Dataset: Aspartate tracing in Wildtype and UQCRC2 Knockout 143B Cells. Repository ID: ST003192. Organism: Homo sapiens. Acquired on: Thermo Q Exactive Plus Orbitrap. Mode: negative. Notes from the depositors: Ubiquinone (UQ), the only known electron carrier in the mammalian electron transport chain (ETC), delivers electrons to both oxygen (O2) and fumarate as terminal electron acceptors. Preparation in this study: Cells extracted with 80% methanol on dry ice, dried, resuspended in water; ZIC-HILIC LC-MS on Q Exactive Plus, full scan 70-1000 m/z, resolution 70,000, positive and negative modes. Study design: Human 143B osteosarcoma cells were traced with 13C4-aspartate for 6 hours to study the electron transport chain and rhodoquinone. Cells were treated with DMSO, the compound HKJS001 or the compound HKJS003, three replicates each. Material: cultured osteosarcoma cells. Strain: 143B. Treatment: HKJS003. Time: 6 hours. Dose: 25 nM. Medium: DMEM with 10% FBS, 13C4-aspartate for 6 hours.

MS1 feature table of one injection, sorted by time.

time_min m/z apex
1.73 97.064 3.6e4
1.73 142.094 2.7e4
1.73 95.024 2.6e4
1.73 111.080 2.4e4
1.74 353.048 4.4e4
1.74 659.501 3.1e4
1.76 211.133 1.4e5
1.76 208.101 6.7e4
1.76 125.899 5.4e4
1.76 832.606 4.8e4
1.76 143.034 3.7e4
1.76 211.169 3.4e4
1.76 93.030 3.2e4
1.76 582.340 3.0e4
1.76 746.513 2.3e4
1.76 685.516 3.1e4
1.78 243.196 4.9e4
1.78 88.002 3.5e4
1.78 241.071 3.1e4
1.79 599.319 4.2e4
1.79 285.206 3.3e4
1.79 435.250 2.5e4
1.81 209.154 1.9e5
1.81 207.138 6.3e4
1.81 249.149 5.2e4
1.81 134.864 4.9e4
1.81 120.055 4.1e4
1.81 186.157 3.6e4
1.81 313.238 3.1e4
1.81 255.160 2.9e4
1.81 197.081 2.7e4
1.81 556.325 5.7e4
1.83 253.144 1.9e5
1.83 781.579 4.9e4
1.83 153.054 4.3e4
1.83 131.089 3.6e4
1.83 144.065 3.4e4
1.83 184.097 3.3e4
1.86 132.866 9.3e4
1.86 116.052 4.0e4
